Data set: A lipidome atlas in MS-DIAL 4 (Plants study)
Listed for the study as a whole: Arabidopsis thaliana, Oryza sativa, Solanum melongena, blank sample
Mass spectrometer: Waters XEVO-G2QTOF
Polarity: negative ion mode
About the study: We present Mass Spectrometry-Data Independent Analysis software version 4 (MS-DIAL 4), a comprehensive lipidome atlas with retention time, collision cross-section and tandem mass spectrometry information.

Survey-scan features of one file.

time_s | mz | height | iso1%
67 | 136.052 | 2.7e2 | -
67 | 322.717 | 4.0e2 | -
67 | 695.348 | 3.3e2 | -
67 | 106.040 | 3.7e2 | -
67 | 299.001 | 2.8e2 | -
68 | 299.867 | 3.3e2 | -
68 | 341.053 | 2.9e2 | -
68 | 505.259 | 7.9e2 | 25
68 | 197.811 | 4.3e2 | -
68 | 210.950 | 3.1e2 | -
68 | 137.010 | 2.5e2 | -
68 | 182.836 | 2.9e2 | -
68 | 195.811 | 2.4e2 | -
69 | 263.889 | 2.9e2 | -
69 | 207.840 | 2.8e2 | -
69 | 351.072 | 5.1e2 | -
69 | 146.938 | 3.4e2 | -
69 | 129.936 | 2.6e2 | -
69 | 320.721 | 3.3e2 | -
70 | 351.076 | 5.6e2 | 23
70 | 309.175 | 4.0e2 | -
70 | 341.910 | 2.9e2 | -
71 | 142.884 | 3.2e2 | -
71 | 178.977 | 3.6e2 | -
71 | 207.836 | 3.4e2 | -
71 | 125.875 | 3.8e2 | -
71 | 293.215 | 4.9e2 | -
71 | 229.878 | 2.8e2 | -
71 | 259.819 | 2.7e2 | -
71 | 197.810 | 2.4e2 | -
72 | 116.928 | 3.8e2 | -
72 | 399.936 | 3.5e2 | -
72 | 145.929 | 2.4e2 | -
72 | 124.052 | 3.4e2 | -
73 | 257.817 | 6.5e2 | -
73 | 765.259 | 2.8e2 | -
73 | 764.262 | 2.7e2 | -
74 | 761.380 | 3.7e2 | -
74 | 1388.718 | 3.0e2 | -
74 | 724.370 | 6.5e2 | -
